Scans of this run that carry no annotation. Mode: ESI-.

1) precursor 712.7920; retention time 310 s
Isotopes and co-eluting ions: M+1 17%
[141.018] 1000, [223.023] 269, [305.027] 155

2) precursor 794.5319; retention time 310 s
[299.015] 333, [305.017] 333, [387.029] 333, [463.012] 333, [466.908] 333, [466.933] 333, [548.960] 1000, [549.003] 333, [630.919] 667, [630.936] 333, [630.982] 667, [631.014] 333, [712.969] 333

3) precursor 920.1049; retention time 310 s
[141.018] 248, [223.023] 153, [305.022] 663, [387.026] 1000, [388.028] 66, [469.027] 748, [470.035] 64, [551.029] 747, [552.033] 71, [633.034] 666, [634.032] 85, [715.034] 489, [797.047] 238, [879.048] 123

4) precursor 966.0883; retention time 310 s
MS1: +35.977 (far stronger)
[305.025] 543, [387.029] 1000, [469.027] 900, [474.052] 410, [551.026] 782, [551.052] 398, [556.048] 404, [578.040] 720, [633.027] 300, [638.065] 425, [660.044] 566, [715.030] 255, [720.058] 282, [742.044] 871

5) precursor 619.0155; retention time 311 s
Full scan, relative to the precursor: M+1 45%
[127.002] 1000, [128.001] 197, [141.028] 665, [209.002] 295, [210.007] 197, [210.037] 98, [223.019] 295, [291.017] 492, [291.029] 197, [292.010] 98, [305.025] 576, [314.023] 197, [373.016] 295, [387.018] 197

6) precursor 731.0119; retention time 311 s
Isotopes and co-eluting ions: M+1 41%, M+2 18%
[59.015] 27, [141.017] 549, [223.019] 398, [291.012] 27, [305.022] 1000, [387.026] 638, [388.030] 40, [388.041] 27, [403.000] 27, [469.024] 221, [469.052] 27, [551.029] 27

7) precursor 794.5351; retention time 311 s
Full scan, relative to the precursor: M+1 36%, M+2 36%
[141.013] 233, [223.017] 389, [291.005] 78, [305.027] 1000, [384.912] 78, [387.021] 389, [402.994] 156, [469.021] 233, [469.049] 311, [548.940] 78, [630.947] 156, [630.979] 78

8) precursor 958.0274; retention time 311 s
[305.017] 95, [305.027] 63, [328.970] 63, [387.035] 63, [410.979] 578, [492.992] 292, [574.987] 1000, [575.971] 63, [656.993] 833, [657.995] 63, [712.042] 95, [738.993] 427, [820.982] 95, [821.022] 126

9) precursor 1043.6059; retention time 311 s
[305.022] 261, [387.026] 617, [388.028] 165, [469.027] 552, [470.032] 163, [551.033] 1000, [552.039] 498, [633.031] 689, [634.039] 449, [715.037] 820, [716.037] 854, [797.039] 286, [798.051] 277, [880.044] 161

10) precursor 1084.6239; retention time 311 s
[305.022] 686, [387.021] 956, [469.024] 853, [551.033] 1000, [552.033] 487, [633.031] 821, [634.039] 460, [715.034] 790, [716.037] 498, [797.027] 656, [798.047] 315, [879.040] 419, [961.052] 345, [962.063] 272

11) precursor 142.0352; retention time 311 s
[59.016] 1000, [60.020] 893

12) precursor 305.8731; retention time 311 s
[59.014] 1000, [60.018] 331, [141.017] 116, [142.023] 137

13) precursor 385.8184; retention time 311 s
[59.013] 782, [60.018] 35, [141.018] 1000, [142.018] 83

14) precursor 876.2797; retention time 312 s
[141.017] 21, [246.981] 62, [328.988] 585, [410.985] 1000, [411.986] 42, [492.992] 176, [551.026] 42, [574.990] 124, [575.010] 83, [630.965] 62, [712.042] 42, [712.950] 42, [712.976] 42, [794.997] 42

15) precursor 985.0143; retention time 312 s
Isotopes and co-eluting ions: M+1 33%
[410.988] 72, [492.989] 88, [574.990] 322, [656.993] 497, [658.006] 33, [739.000] 1000, [739.994] 38, [821.006] 605, [821.985] 32, [903.023] 155

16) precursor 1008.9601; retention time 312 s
[141.015] 122, [328.970] 122, [387.035] 122, [410.979] 203, [411.014] 122, [492.986] 213, [575.000] 345, [656.986] 594, [738.996] 1000, [762.954] 203, [820.998] 630, [844.965] 216, [902.993] 163, [926.956] 163

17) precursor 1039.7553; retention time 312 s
[410.977] 250, [469.021] 250, [493.001] 250, [551.020] 250, [574.977] 250, [627.011] 250, [656.986] 750, [738.970] 500, [739.000] 1000, [739.016] 500, [739.038] 500, [794.055] 500, [820.998] 750, [821.034] 500

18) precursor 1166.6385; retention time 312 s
[305.015] 418, [387.021] 759, [469.024] 623, [551.029] 796, [633.031] 1000, [715.030] 763, [716.041] 360, [797.039] 695, [798.043] 446, [879.061] 562, [961.056] 623, [962.054] 469, [1043.038] 317, [1125.044] 304

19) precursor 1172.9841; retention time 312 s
[141.017] 136, [387.032] 227, [469.018] 227, [551.023] 302, [633.031] 227, [715.022] 182, [716.041] 227, [797.019] 227, [844.957] 182, [926.977] 338, [1008.972] 566, [1090.962] 509, [1091.022] 263, [1172.971] 1000

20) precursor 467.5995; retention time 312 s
[59.015] 127, [141.023] 1000, [221.958] 127

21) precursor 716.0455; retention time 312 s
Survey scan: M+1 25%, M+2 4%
[141.018] 428, [142.020] 123, [223.019] 382, [224.023] 170, [305.022] 1000, [306.027] 706, [307.030] 29, [387.029] 411, [388.027] 586, [469.024] 50, [470.029] 80

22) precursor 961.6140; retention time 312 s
[141.018] 209, [223.021] 112, [305.024] 504, [306.029] 113, [387.023] 759, [388.030] 195, [469.027] 1000, [470.032] 467, [551.032] 792, [552.032] 431, [633.038] 671, [634.039] 625, [715.033] 254, [716.041] 309

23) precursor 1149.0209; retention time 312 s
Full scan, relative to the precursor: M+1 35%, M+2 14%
[656.997] 88, [739.000] 216, [820.998] 747, [822.021] 35, [903.005] 948, [904.002] 65, [985.013] 1000, [986.015] 72, [1067.002] 275, [1068.012] 28, [1149.013] 42

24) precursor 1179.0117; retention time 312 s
[141.015] 444, [305.017] 573, [387.023] 1000, [469.027] 643, [551.032] 685, [633.031] 617, [715.041] 609, [739.000] 378, [797.042] 270, [820.998] 453, [879.031] 292, [903.001] 407, [903.039] 294, [984.996] 491

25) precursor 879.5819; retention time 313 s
[141.017] 210, [223.021] 157, [305.022] 609, [306.027] 148, [387.026] 1000, [388.030] 394, [469.027] 517, [470.032] 288, [551.032] 323, [552.032] 281, [633.038] 122, [634.039] 131, [715.045] 47, [716.041] 46

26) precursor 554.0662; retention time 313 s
[59.017] 86, [141.020] 1000, [142.021] 601, [143.021] 381, [143.987] 88, [144.028] 194, [223.021] 156, [224.027] 107, [225.025] 115, [226.029] 68, [305.015] 88, [305.029] 105, [306.024] 54, [308.031] 104

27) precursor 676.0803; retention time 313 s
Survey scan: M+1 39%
[59.013] 49, [141.018] 1000, [142.021] 130, [143.019] 98, [144.031] 73, [184.057] 729, [223.021] 272, [224.016] 49, [266.071] 387, [305.024] 262, [307.028] 98, [348.063] 588, [387.026] 122, [430.059] 244

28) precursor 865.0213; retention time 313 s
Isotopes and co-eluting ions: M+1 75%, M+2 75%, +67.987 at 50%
[141.015] 186, [184.057] 139, [266.062] 139, [291.000] 232, [305.017] 327, [348.063] 186, [373.010] 1000, [387.026] 597, [455.013] 578, [456.000] 139, [469.030] 407, [537.019] 608, [551.032] 186, [619.014] 186

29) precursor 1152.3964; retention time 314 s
[141.015] 290, [223.023] 346, [305.020] 788, [387.023] 973, [469.030] 859, [551.026] 717, [633.034] 698, [715.037] 1000, [716.029] 159, [797.050] 635, [879.044] 654, [961.043] 491, [1043.055] 400, [1125.053] 302

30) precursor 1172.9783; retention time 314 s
[305.020] 53, [387.040] 71, [469.042] 71, [551.013] 71, [551.032] 98, [633.038] 110, [715.022] 88, [797.027] 71, [844.973] 134, [926.972] 345, [1008.976] 1000, [1009.949] 71, [1090.980] 772, [1091.973] 71

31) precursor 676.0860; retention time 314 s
[59.013] 27, [141.015] 723, [142.018] 54, [143.023] 81, [184.057] 1000, [223.021] 160, [266.069] 484, [305.024] 379, [306.031] 81, [348.065] 775, [387.032] 109, [388.030] 54, [389.022] 81, [430.073] 189

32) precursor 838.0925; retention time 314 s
[59.014] 30, [141.018] 358, [223.019] 245, [305.022] 890, [306.024] 61, [387.026] 1000, [388.030] 67, [469.027] 724, [470.029] 52, [551.036] 491, [552.039] 40, [633.034] 373, [715.041] 184, [797.034] 77

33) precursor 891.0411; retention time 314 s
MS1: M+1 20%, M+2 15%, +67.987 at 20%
[141.020] 738, [223.017] 312, [305.020] 1000, [306.027] 62, [387.029] 777, [469.027] 516, [551.023] 342, [574.987] 60, [633.034] 136, [656.990] 182, [715.041] 68, [738.988] 372, [820.998] 431, [822.005] 78

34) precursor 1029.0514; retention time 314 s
[141.017] 299, [223.021] 299, [305.024] 1000, [387.023] 872, [469.039] 649, [537.012] 498, [551.036] 801, [619.007] 678, [619.031] 498, [633.041] 498, [701.016] 806, [715.041] 706, [783.030] 820, [865.056] 398

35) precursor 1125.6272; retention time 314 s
[305.022] 244, [387.023] 342, [469.030] 533, [551.032] 536, [552.039] 205, [633.034] 895, [634.039] 562, [715.041] 735, [716.037] 571, [797.038] 783, [798.038] 1000, [879.048] 270, [880.044] 399, [962.054] 297

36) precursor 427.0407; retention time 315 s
[59.013] 192, [141.018] 1000, [223.021] 22

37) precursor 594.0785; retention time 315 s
[59.017] 22, [102.058] 54, [103.064] 22, [141.017] 510, [142.016] 22, [143.018] 22, [184.059] 1000, [223.016] 189, [266.066] 285, [289.040] 22, [305.027] 86, [307.040] 22, [348.068] 150, [389.038] 22

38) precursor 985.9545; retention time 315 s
[410.990] 158, [492.988] 115, [493.987] 84, [574.990] 267, [575.994] 201, [657.000] 410, [657.998] 618, [739.003] 401, [740.001] 1000, [741.003] 65, [820.997] 227, [821.996] 732, [823.012] 89, [904.002] 287

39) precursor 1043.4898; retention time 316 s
[305.022] 202, [387.026] 433, [469.027] 400, [470.038] 86, [551.032] 951, [552.032] 235, [633.038] 644, [634.035] 240, [715.037] 1000, [716.040] 426, [797.038] 267, [798.038] 150, [879.043] 110, [880.052] 86

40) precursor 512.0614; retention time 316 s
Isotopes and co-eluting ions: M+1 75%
[59.017] 33, [102.057] 169, [141.016] 463, [184.059] 1000, [185.057] 21, [223.029] 29, [266.069] 85

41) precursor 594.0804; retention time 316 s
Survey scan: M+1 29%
[59.014] 23, [102.057] 146, [141.016] 598, [142.019] 31, [184.059] 1000, [185.063] 23, [223.021] 193, [266.064] 335, [305.019] 111, [348.065] 141, [349.070] 23, [430.064] 23

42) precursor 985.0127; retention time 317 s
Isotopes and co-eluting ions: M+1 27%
[328.982] 23, [410.982] 64, [492.991] 85, [574.996] 184, [656.989] 500, [657.998] 23, [739.000] 1000, [740.008] 43, [820.997] 562, [822.008] 28, [903.009] 144

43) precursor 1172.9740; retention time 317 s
[410.990] 103, [492.973] 60, [574.986] 216, [656.986] 296, [738.988] 447, [762.946] 74, [821.005] 248, [844.956] 256, [903.013] 64, [926.968] 562, [1008.966] 1000, [1090.961] 768, [1091.954] 71, [1172.984] 542

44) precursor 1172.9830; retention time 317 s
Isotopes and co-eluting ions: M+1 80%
[141.020] 62, [469.036] 29, [633.034] 28, [680.964] 50, [715.052] 31, [762.958] 57, [844.969] 255, [926.985] 511, [927.965] 47, [1008.976] 1000, [1009.967] 65, [1090.985] 894, [1091.969] 87, [1172.980] 565

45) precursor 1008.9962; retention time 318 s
[141.018] 50, [223.019] 50, [246.974] 66, [328.990] 579, [410.988] 536, [492.989] 50, [598.948] 134, [633.045] 50, [680.964] 179, [762.962] 628, [763.967] 50, [844.961] 1000, [845.974] 66, [926.981] 485

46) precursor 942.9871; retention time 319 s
[141.017] 745, [223.019] 199, [229.135] 199, [305.007] 199, [305.024] 571, [387.029] 329, [469.045] 199, [614.969] 261, [614.986] 397, [657.011] 261, [696.978] 1000, [778.997] 491, [779.020] 323, [860.994] 491

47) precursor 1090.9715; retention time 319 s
[141.017] 33, [387.023] 33, [551.049] 25, [598.951] 33, [680.971] 102, [762.958] 341, [844.961] 447, [845.937] 41, [926.964] 1000, [927.927] 33, [927.982] 85, [1008.953] 991, [1009.936] 41, [1009.971] 72

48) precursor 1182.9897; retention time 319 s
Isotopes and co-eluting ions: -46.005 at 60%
[772.985] 86, [794.945] 86, [794.957] 68, [854.989] 256, [855.100] 68, [876.974] 171, [936.993] 194, [958.962] 1000, [959.976] 68, [1018.994] 145, [1019.034] 160, [1040.978] 798, [1042.007] 68, [1122.989] 751

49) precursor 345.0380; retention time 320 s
[59.014] 980, [99.008] 99, [141.017] 1000

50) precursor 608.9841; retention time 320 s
[59.014] 73, [116.973] 927, [141.018] 532, [142.021] 73, [198.074] 163, [198.979] 509, [199.072] 96, [223.021] 73, [280.083] 73, [280.975] 1000, [281.076] 73, [305.029] 96, [362.970] 991, [444.977] 96

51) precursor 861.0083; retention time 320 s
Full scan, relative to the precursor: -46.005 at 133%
[141.015] 329, [223.017] 98, [280.978] 128, [305.025] 128, [410.976] 162, [450.979] 128, [492.995] 128, [532.989] 213, [574.987] 98, [614.972] 1000, [656.983] 98, [696.997] 320, [778.985] 98, [779.017] 98

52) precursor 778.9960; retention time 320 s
[59.019] 125, [141.015] 1000, [328.975] 125, [368.978] 164, [387.029] 125, [410.985] 547, [450.964] 398, [450.976] 207, [492.964] 125, [492.989] 277, [532.989] 738, [614.955] 227, [614.986] 480, [680.942] 125

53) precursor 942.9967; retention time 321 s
[141.015] 1000, [223.021] 244, [305.022] 489, [387.015] 244, [410.976] 147, [452.018] 147, [492.970] 147, [532.969] 147, [574.993] 147, [614.976] 682, [696.982] 898, [739.000] 244, [779.005] 701, [860.986] 272

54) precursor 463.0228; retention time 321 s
[135.033] 449, [173.011] 27, [217.004] 1000, [217.037] 129

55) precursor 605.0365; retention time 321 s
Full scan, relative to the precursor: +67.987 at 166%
[59.014] 295, [135.026] 221, [141.020] 1000, [142.021] 221, [196.064] 221, [217.000] 368, [217.024] 221, [223.014] 221, [277.041] 400, [328.977] 221, [359.045] 400, [410.990] 474, [411.994] 295, [412.990] 221

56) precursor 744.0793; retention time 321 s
[141.016] 581, [170.046] 329, [171.024] 98, [223.025] 245, [252.046] 441, [253.035] 98, [305.019] 710, [334.050] 1000, [335.035] 147, [387.026] 364, [416.059] 682, [498.043] 196, [526.972] 147, [630.968] 147

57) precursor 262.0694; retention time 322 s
[59.016] 1000, [63.963] 250, [72.007] 250, [78.988] 500, [93.039] 750, [107.045] 250, [119.049] 750, [163.036] 500, [180.079] 750, [202.048] 500, [202.064] 250

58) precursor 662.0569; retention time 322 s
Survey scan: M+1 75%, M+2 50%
[119.049] 151, [141.020] 964, [163.036] 151, [170.042] 452, [171.028] 301, [180.064] 151, [223.025] 301, [252.043] 301, [305.022] 452, [334.050] 1000, [335.042] 151, [416.031] 301, [416.062] 301, [630.975] 301

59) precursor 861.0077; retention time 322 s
[141.020] 552, [223.010] 116, [305.024] 290, [328.980] 116, [387.034] 174, [410.985] 290, [450.979] 116, [450.997] 116, [493.001] 232, [532.992] 373, [574.979] 174, [614.993] 1000, [680.920] 174, [696.993] 685

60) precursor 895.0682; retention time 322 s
[141.015] 104, [223.023] 85, [305.024] 366, [387.020] 1000, [388.024] 70, [469.027] 738, [470.035] 48, [484.997] 48, [551.032] 590, [552.035] 38, [567.002] 141, [633.027] 284, [649.007] 67, [715.037] 68

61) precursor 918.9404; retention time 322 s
[223.023] 312, [305.014] 385, [387.026] 549, [410.987] 392, [469.018] 479, [492.982] 441, [551.039] 462, [575.000] 971, [633.027] 285, [656.996] 1000, [672.976] 225, [715.037] 239, [739.000] 542, [754.995] 269

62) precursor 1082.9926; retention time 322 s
[387.037] 324, [469.018] 361, [551.032] 231, [633.034] 476, [715.048] 484, [739.007] 777, [754.987] 256, [797.054] 267, [821.005] 1000, [836.965] 460, [879.043] 228, [902.992] 475, [918.981] 552, [985.004] 258

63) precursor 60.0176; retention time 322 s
[60.021] 1000

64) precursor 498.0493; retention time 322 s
[59.012] 229, [75.011] 229, [88.039] 343, [89.022] 114, [117.017] 114, [135.025] 114, [141.018] 572, [170.039] 1000, [171.024] 114, [223.010] 114, [252.061] 229, [305.034] 114, [334.053] 114

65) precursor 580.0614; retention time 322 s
[59.016] 96, [88.041] 96, [141.017] 1000, [169.009] 96, [170.041] 991, [171.033] 288, [223.012] 96, [252.044] 192, [253.033] 96, [253.055] 96, [273.977] 96, [305.051] 96, [334.043] 96, [334.058] 288

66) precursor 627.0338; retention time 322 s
[135.029] 143, [135.038] 36, [141.017] 107, [170.048] 36, [216.997] 391, [217.029] 373, [218.023] 36, [223.014] 36, [239.017] 71, [299.000] 1000, [299.020] 177, [321.008] 71, [321.023] 107, [381.012] 107

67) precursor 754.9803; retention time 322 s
[141.015] 115, [217.000] 115, [217.037] 76, [223.016] 76, [299.005] 76, [305.027] 191, [328.985] 352, [345.018] 76, [387.023] 191, [410.993] 1000, [426.967] 115, [469.033] 153, [492.992] 504, [575.003] 191

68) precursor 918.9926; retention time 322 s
[141.022] 116, [305.022] 242, [387.026] 318, [410.979] 217, [469.033] 206, [492.988] 762, [551.013] 260, [574.993] 919, [633.034] 252, [656.997] 1000, [672.965] 155, [715.041] 194, [738.992] 589, [754.964] 221

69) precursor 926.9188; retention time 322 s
[141.015] 127, [223.019] 85, [305.024] 127, [387.020] 85, [410.979] 85, [469.018] 127, [516.946] 170, [574.986] 127, [575.007] 127, [598.931] 169, [598.958] 429, [680.957] 987, [762.961] 1000, [844.973] 647

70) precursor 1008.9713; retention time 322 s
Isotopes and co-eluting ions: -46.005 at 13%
[141.018] 55, [410.976] 55, [516.940] 55, [598.948] 110, [680.968] 359, [762.954] 714, [763.955] 83, [844.969] 1000, [845.974] 110, [926.904] 107, [926.955] 750, [927.952] 83, [927.982] 83, [1008.962] 195

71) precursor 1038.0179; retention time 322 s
[141.018] 1000, [223.016] 236, [305.022] 590, [387.015] 236, [387.032] 236, [463.012] 118, [680.949] 236, [762.958] 236, [792.024] 236, [844.973] 236, [845.005] 236, [873.997] 236, [926.981] 354, [955.961] 236

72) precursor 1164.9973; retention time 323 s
[469.015] 140, [715.029] 327, [739.003] 334, [797.030] 187, [821.002] 488, [836.974] 247, [903.005] 909, [918.968] 383, [919.023] 187, [985.000] 1000, [1000.975] 592, [1043.078] 187, [1067.016] 234, [1082.993] 374

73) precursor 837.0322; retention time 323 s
[141.013] 89, [223.016] 111, [305.019] 263, [328.980] 165, [387.023] 278, [410.990] 895, [469.024] 189, [469.042] 140, [492.988] 800, [551.036] 172, [574.996] 1000, [590.952] 216, [657.000] 676, [672.972] 220

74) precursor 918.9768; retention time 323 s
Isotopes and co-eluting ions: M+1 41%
[141.017] 128, [305.017] 126, [387.026] 177, [410.990] 323, [469.042] 207, [492.988] 321, [551.036] 227, [575.000] 1000, [590.959] 139, [633.031] 190, [657.007] 935, [672.968] 235, [739.011] 668, [754.975] 346

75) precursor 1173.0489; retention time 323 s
[141.018] 35, [305.019] 39, [551.039] 21, [680.957] 33, [762.954] 55, [844.964] 206, [926.968] 414, [927.969] 47, [1008.971] 1000, [1009.980] 68, [1090.970] 882, [1091.964] 78

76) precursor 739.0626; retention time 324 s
[141.018] 47, [246.985] 41, [328.984] 313, [410.989] 1000, [411.998] 34, [492.987] 296, [574.988] 123

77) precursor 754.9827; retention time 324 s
[141.016] 51, [246.974] 26, [305.014] 44, [328.984] 423, [387.031] 35, [410.989] 1000, [411.984] 46, [469.029] 35, [492.953] 26, [492.990] 364, [493.983] 26, [531.068] 26, [574.992] 187, [656.973] 26

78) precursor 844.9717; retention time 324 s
[141.016] 78, [141.023] 78, [223.016] 117, [305.014] 117, [328.981] 155, [410.987] 521, [492.994] 194, [516.948] 194, [574.992] 117, [598.929] 658, [598.950] 755, [680.970] 1000, [681.964] 117, [762.967] 530

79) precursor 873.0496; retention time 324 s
[141.015] 750, [305.019] 500, [380.995] 500, [387.028] 500, [410.972] 500, [463.005] 1000, [463.026] 500, [485.020] 500, [485.039] 500, [516.939] 500, [545.002] 500, [545.028] 750, [567.014] 500, [680.970] 750

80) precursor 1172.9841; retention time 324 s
[141.013] 55, [305.019] 29, [680.940] 39, [762.960] 96, [844.954] 210, [926.970] 403, [927.954] 29, [1008.964] 1000, [1009.978] 52, [1010.004] 29, [1090.963] 771, [1091.994] 45, [1172.977] 483

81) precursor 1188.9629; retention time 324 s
[141.015] 238, [305.011] 158, [762.960] 317, [844.975] 317, [926.987] 577, [942.923] 238, [942.953] 238, [1008.960] 1000, [1024.898] 238, [1024.943] 559, [1025.002] 238, [1090.954] 479, [1106.931] 581, [1188.956] 498

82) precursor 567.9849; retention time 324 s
[59.016] 29, [60.017] 88, [89.022] 29, [141.016] 1000, [142.021] 513, [143.021] 59, [223.020] 221, [224.020] 168, [246.976] 29, [286.972] 29, [305.014] 146, [305.026] 59, [306.031] 88, [328.969] 88

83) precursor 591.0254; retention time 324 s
[59.010] 29, [141.016] 1000, [142.017] 29, [181.007] 43, [223.024] 247, [246.982] 144, [263.010] 231, [284.047] 29, [285.047] 29, [305.024] 210, [327.002] 29, [328.987] 183, [345.017] 172, [410.978] 58

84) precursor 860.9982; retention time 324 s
[141.020] 217, [223.022] 84, [246.985] 146, [305.021] 142, [328.987] 1000, [410.987] 975, [492.984] 171, [532.968] 389, [533.007] 122, [533.997] 84, [574.995] 190, [614.977] 516, [657.002] 84, [696.988] 374

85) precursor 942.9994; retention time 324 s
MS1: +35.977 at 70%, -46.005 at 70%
[141.020] 451, [223.022] 200, [305.024] 276, [410.984] 236, [532.968] 209, [614.971] 673, [657.002] 217, [680.944] 200, [696.988] 1000, [762.960] 253, [778.987] 798, [816.942] 160, [860.963] 200, [861.016] 274

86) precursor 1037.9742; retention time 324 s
[59.013] 157, [141.013] 1000, [142.019] 52, [223.020] 262, [305.014] 592, [306.011] 52, [387.017] 157, [387.031] 262, [410.978] 52, [551.028] 105, [614.998] 105, [696.980] 105, [738.994] 105, [873.978] 105

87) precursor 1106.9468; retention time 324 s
[141.018] 495, [223.022] 396, [305.021] 396, [469.020] 396, [778.987] 495, [844.954] 495, [860.938] 495, [860.979] 538, [861.012] 495, [926.983] 1000, [942.901] 396, [942.953] 613, [1008.964] 542, [1024.943] 684

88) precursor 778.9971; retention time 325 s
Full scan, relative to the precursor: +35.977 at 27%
[141.016] 210, [223.018] 126, [328.992] 168, [368.953] 84, [368.972] 210, [410.985] 1000, [450.981] 452, [451.994] 84, [492.985] 168, [532.982] 568, [574.989] 126, [614.979] 694, [696.978] 126, [762.953] 126

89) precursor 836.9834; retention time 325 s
[141.020] 83, [223.018] 83, [305.022] 138, [328.982] 83, [387.026] 214, [410.987] 1000, [469.030] 138, [492.982] 434, [551.032] 110, [574.996] 744, [590.962] 138, [656.996] 357, [672.972] 138, [738.988] 110

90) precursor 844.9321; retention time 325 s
[59.015] 99, [141.016] 99, [223.025] 149, [305.017] 99, [387.026] 149, [492.960] 149, [492.991] 149, [516.949] 248, [574.996] 149, [598.954] 1000, [680.960] 643, [762.930] 199, [762.953] 247, [762.965] 199

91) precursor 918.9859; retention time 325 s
[305.014] 67, [387.031] 67, [410.990] 206, [469.021] 67, [492.982] 357, [551.019] 67, [574.993] 549, [590.955] 112, [656.989] 1000, [672.972] 157, [738.999] 429, [754.960] 135, [836.961] 90, [837.010] 90

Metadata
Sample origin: Homo sapiens
Mass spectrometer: ABI Sciex 6600 TripleTOF
Run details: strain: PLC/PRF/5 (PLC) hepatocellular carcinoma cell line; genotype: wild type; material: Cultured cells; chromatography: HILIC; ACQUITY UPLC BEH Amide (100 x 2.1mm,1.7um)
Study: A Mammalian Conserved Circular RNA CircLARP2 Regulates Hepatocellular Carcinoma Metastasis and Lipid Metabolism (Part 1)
